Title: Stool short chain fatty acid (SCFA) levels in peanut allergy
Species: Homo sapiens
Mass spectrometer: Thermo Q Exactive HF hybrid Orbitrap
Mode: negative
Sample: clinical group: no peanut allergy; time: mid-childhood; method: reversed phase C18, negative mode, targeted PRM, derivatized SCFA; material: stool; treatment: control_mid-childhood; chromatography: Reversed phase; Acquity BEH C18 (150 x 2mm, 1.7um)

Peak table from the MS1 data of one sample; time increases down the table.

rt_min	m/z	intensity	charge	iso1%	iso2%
6.31	159.981	1.5e4	-	-	-
6.31	249.074	1.5e4	-	-	-
6.31	332.112	1.4e4	-	-	-
6.31	322.117	1.4e4	-	-	-
6.31	346.127	1.3e4	-	-	-
6.31	255.110	1.2e4	-	-	-
6.31	295.106	1.9e4	-	-	-
6.31	161.054	1.8e4	-	-	-
6.31	269.089	1.6e4	-	-	-
6.31	228.052	1.5e4	-	-	-
6.31	213.055	1.5e4	-	-	-
6.31	229.058	1.4e4	-	-	-
6.31	251.115	1.3e4	-	-	-
6.32	180.088	1.4e4	-	-	-
6.32	321.114	2.6e4	-	-	-
6.33	249.063	1.8e4	-	-	-
6.33	150.030	1.7e4	-	-	-
6.33	227.094	1.4e4	-	-	-
6.34	296.090	1.6e4	-	-	-
6.34	204.934	1.5e4	-	-	-
6.34	163.941	1.2e4	-	-	-
6.34	187.081	1.6e4	-	-	-
6.34	182.899	1.3e4	-	-	-
6.35	188.065	2.0e4	-	-	-
6.35	276.074	1.7e4	-	-	-
6.35	228.963	1.5e4	-	-	-
6.35	211.062	2.1e4	-	-	-
6.35	252.089	2.0e4	-	-	-
6.35	268.105	1.9e4	-	-	-
6.35	295.095	1.9e4	-	-	-
6.35	313.117	1.9e4	-	-	-
6.35	269.089	1.9e4	-	-	-
6.35	176.093	1.8e4	-	-	-
6.35	221.079	1.8e4	-	-	-
6.35	215.034	1.7e4	-	-	-
6.35	156.077	1.7e4	-	-	-
6.35	224.058	1.6e4	-	-	-
6.35	258.111	1.6e4	-	-	-
6.35	206.093	1.6e4	-	-	-
6.35	184.051	1.5e4	-	-	-
